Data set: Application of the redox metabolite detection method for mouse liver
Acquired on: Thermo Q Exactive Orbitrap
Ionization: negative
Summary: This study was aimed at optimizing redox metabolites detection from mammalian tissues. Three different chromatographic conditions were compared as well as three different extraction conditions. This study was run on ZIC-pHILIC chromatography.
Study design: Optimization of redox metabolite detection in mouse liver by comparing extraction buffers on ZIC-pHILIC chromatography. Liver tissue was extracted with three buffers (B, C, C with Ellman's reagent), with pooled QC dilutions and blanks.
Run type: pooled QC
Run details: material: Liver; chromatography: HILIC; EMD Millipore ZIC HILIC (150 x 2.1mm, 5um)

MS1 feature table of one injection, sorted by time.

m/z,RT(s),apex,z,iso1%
115.078,26,4.1e5,-,-
256.239,26,3.4e5,-,-
100.987,26,2.2e5,-,-
76.972,26,1.9e5,-,-
144.113,26,9.3e4,-,-
297.051,26,8.1e4,-,-
110.027,26,7.6e4,-,-
87.010,26,6.1e4,-,-
154.090,26,5.9e4,-,-
316.894,26,5.0e4,-,-
239.143,26,4.1e4,-,-
151.042,28,1.6e5,-,-
87.047,28,1.6e5,-,-
184.967,28,1.2e5,-,-
331.012,28,9.0e4,-,-
311.177,29,4.1e5,-,-
253.224,29,4.1e5,-,-
241.224,29,3.3e5,-,-
339.212,29,2.6e5,-,-
265.155,29,2.5e5,-,-
233.161,29,1.6e5,-,-
269.256,29,1.4e5,-,-
297.161,29,1.1e5,-,-
235.178,29,1.0e5,-,-
284.276,29,9.7e4,-,-
220.185,29,3.6e5,-,-
76.973,29,1.6e5,-,-
94.983,29,1.2e5,-,-
172.964,29,7.5e4,-,-
297.056,29,6.1e4,-,-
326.199,30,9.9e4,-,-
220.190,31,3.6e5,-,-
241.229,31,3.3e5,-,-
129.098,31,1.8e5,-,-
269.262,31,1.5e5,-,-
171.109,31,1.4e5,-,-
185.119,31,1.2e5,-,-
168.088,31,1.1e5,-,-
228.943,31,1.1e5,-,-
297.168,31,1.1e5,-,-
267.246,31,1.0e5,-,-
80.968,31,7.7e4,-,-
172.149,31,7.2e4,-,-
140.985,31,7.1e4,-,-
320.911,31,4.4e4,-,-
163.119,31,4.0e4,-,-
244.918,31,3.9e4,-,-
283.278,32,4.4e5,1,19
253.230,32,4.1e5,1,19
311.184,32,3.8e5,1,20
265.161,32,2.8e5,-,-
264.173,32,1.4e5,-,-
261.162,32,1.3e5,1,16
237.136,32,1.1e5,-,-
249.162,32,8.5e4,-,-
459.350,32,7.5e4,-,-
297.062,32,7.2e4,-,-
325.201,32,5.0e5,-,-
121.035,32,4.5e5,-,-
165.027,32,4.2e5,-,-
115.082,32,3.9e5,-,-
112.991,32,3.4e5,-,-
89.028,32,3.0e5,-,-
339.218,32,2.6e5,-,-
279.248,32,2.5e5,1,21
233.166,32,1.9e5,-,-
166.063,32,1.8e5,-,-
87.049,32,1.5e5,-,-
239.072,32,5.8e4,-,-
89.030,34,2.9e5,-,-
101.067,34,1.9e5,-,-
117.026,34,1.5e5,-,-
93.040,34,1.3e5,-,-
235.183,34,1.1e5,-,-
219.178,34,9.9e4,-,-
114.943,34,9.8e4,-,-
283.271,34,9.0e4,-,-
255.235,34,7.7e4,-,-
242.233,34,6.4e4,-,-
265.178,34,4.2e4,-,-
112.993,35,3.4e5,-,-
115.049,35,1.6e5,-,-
151.051,35,1.3e5,-,-
168.094,35,1.2e5,-,-
73.035,35,1.1e5,-,-
158.138,35,1.0e5,-,-
95.987,35,1.0e5,-,-
138.029,35,9.5e4,-,-
105.943,35,9.0e4,-,-
80.971,35,8.7e4,-,-
96.967,35,8.4e4,-,-
96.984,35,8.1e4,-,-
118.049,35,8.0e4,-,-
220.163,35,6.0e4,-,-
242.239,35,6.0e4,-,-
235.139,35,5.6e4,-,-
111.017,35,5.5e4,-,-
223.045,35,4.8e4,-,-
309.196,35,4.5e4,-,-
320.920,35,3.7e4,-,-
305.234,35,3.6e4,-,-
255.264,36,5.3e5,1,10
281.284,36,3.3e5,-,-
325.226,36,1.4e5,-,-
283.300,36,1.3e5,-,-
227.231,36,1.2e5,-,-
311.208,36,1.1e5,-,-
281.296,36,7.9e4,-,-
219.201,37,4.4e5,1,13
116.941,37,3.1e5,-,-
143.123,37,2.3e5,-,-
157.141,37,2.2e5,-,-
76.976,37,2.0e5,-,-
227.228,37,1.1e5,-,-
177.104,37,9.9e4,-,-
101.031,37,5.3e4,-,-
233.178,37,4.6e4,-,-
116.948,37,3.9e4,-,-
244.923,37,3.6e4,-,-
325.209,38,4.4e5,-,-
241.235,38,2.9e5,-,-
331.024,38,6.9e4,-,-
340.230,38,5.8e4,-,-
283.274,38,3.9e4,-,-
182.977,38,4.5e5,-,-
165.031,38,4.5e5,1,8
121.038,38,4.3e5,1,8
256.255,38,3.2e5,-,-
89.031,38,2.7e5,-,-
279.254,38,2.5e5,-,-
233.172,38,1.9e5,-,-
165.052,38,1.8e5,-,-
115.047,38,1.6e5,-,-
269.268,38,1.5e5,-,-
184.975,38,1.4e5,-,-
261.168,38,1.3e5,-,-
171.115,38,1.3e5,-,-
264.180,38,1.3e5,-,-
185.125,38,1.2e5,-,-
133.096,38,1.2e5,-,-
235.188,38,1.1e5,-,-
144.121,38,9.8e4,-,-
129.065,38,9.7e4,-,-
172.970,38,9.1e4,-,-
213.201,38,8.3e4,-,-
96.967,38,8.2e4,-,-
172.154,38,7.9e4,-,-
267.252,38,7.8e4,-,-
135.055,38,6.8e4,-,-
250.163,38,6.7e4,-,-
180.001,38,6.6e4,-,-
206.965,38,6.6e4,-,-
198.968,38,6.2e4,-,-
204.928,38,5.4e4,-,-
107.942,38,4.8e4,-,-
185.095,38,4.4e4,-,-
182.023,38,4.4e4,-,-
297.184,39,3.6e4,-,-
95.987,40,1.1e5,-,-
110.032,40,7.1e4,-,-
99.016,40,5.1e4,-,-
135.977,40,4.9e4,-,-
187.111,40,4.7e4,-,-
253.229,41,1.6e5,-,-
227.212,41,1.6e5,-,-
282.265,41,9.1e4,-,-
325.215,41,5.4e5,-,-
199.189,41,5.2e5,-,-
283.291,41,4.3e5,1,18
311.198,41,4.1e5,-,-
194.924,41,3.5e5,-,-
182.981,41,3.3e5,-,-
339.232,41,2.8e5,1,17
241.240,41,2.8e5,-,-
265.171,41,2.6e5,-,-
219.206,41,2.5e5,-,-
91.030,41,2.2e5,-,-
279.259,41,1.9e5,-,-
116.943,41,1.8e5,-,-
143.126,41,1.4e5,-,-
166.070,41,1.2e5,-,-
157.144,41,1.1e5,-,-
117.030,41,9.6e4,-,-
116.945,41,9.2e4,-,-
80.971,41,8.4e4,-,-
171.162,41,7.6e4,-,-
272.908,41,6.3e4,-,-
250.169,41,5.9e4,-,-
254.245,41,5.5e4,-,-
331.032,41,5.3e4,-,-
165.041,41,5.2e4,-,-
143.926,41,4.5e4,-,-
74.996,41,4.0e4,-,-
297.076,41,3.6e4,-,-
283.283,43,4.9e5,1,20
325.206,43,4.7e5,-,-
311.191,43,4.2e5,-,-
220.193,43,3.6e5,-,-
241.233,43,3.2e5,-,-
339.224,43,2.7e5,1,27
